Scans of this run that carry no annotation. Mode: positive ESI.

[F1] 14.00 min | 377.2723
157.112 <32>
159.138 <30>
171.079 <29>
197.066 <28>
249.124 <46>
251.155 <86>
253.153 <28>
293.181 <100>
297.232 <24>
307.232 <28>

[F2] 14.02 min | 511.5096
255.139 <100>
283.171 <43>
461.200 <59>
463.189 <50>
477.312 <56>
491.337 <43>
493.352 <60>
494.202 <47>
495.337 <42>
507.238 <58>

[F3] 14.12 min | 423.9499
297.184 <96>
298.178 <23>
309.220 <67>
310.233 <18>
311.268 <78>
312.260 <23>
325.251 <35>
405.326 <100>
406.354 <45>
407.355 <45>

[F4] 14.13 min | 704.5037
232.101 <12>
250.127 <5>
364.178 <96>
365.170 <18>
477.301 <30>
478.322 <6>
591.288 <100>
592.257 <23>
685.533 <5>

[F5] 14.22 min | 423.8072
195.096 <28>
297.178 <100>
309.273 <39>
311.237 <46>
312.268 <32>
325.258 <42>
377.267 <33>
405.280 <95>
406.355 <80>
407.294 <33>

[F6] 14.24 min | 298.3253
169.160 <36>
172.053 <18>
173.115 <28>
186.178 <20>
227.147 <23>
255.069 <19>
278.236 <40>
279.017 <42>
279.265 <100>
280.195 <49>

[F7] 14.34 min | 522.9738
255.168 <4>
270.318 <100>
271.222 <8>
296.298 <4>
298.338 <97>

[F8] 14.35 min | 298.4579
154.115 <27>
157.140 <51>
167.142 <24>
179.988 <36>
195.178 <25>
236.178 <22>
239.196 <56>
254.272 <35>
279.158 <100>
280.328 <36>

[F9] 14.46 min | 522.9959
255.133 <10>
268.268 <14>
270.329 <91>
271.299 <18>
298.340 <100>
299.323 <19>
393.255 <7>
463.291 <7>
465.377 <13>
504.183 <8>

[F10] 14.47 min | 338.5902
125.076 <11>
139.150 <11>
149.085 <25>
163.095 <9>
184.945 <9>
219.106 <10>
233.150 <9>
303.301 <76>
321.317 <100>
322.266 <16>

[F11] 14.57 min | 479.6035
197.118 <100>
198.195 <14>
215.124 <9>
217.957 <10>
353.256 <14>
379.272 <7>
452.403 <6>
459.241 <7>
460.273 <7>
465.022 <7>

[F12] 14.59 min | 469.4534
283.182 <38>
339.077 <32>
425.249 <34>
428.234 <48>
450.353 <63>
451.268 <100>
451.446 <39>
452.329 <53>
453.417 <35>
467.204 <62>

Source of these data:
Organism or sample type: Fungi
MS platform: amaZon X
Preparation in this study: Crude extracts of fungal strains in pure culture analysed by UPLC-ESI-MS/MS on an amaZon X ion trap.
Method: UPLC-ESI-MS/MS, amaZon X
Setting: root endosphere isolate
Material: crude extract of pure fungal culture
Data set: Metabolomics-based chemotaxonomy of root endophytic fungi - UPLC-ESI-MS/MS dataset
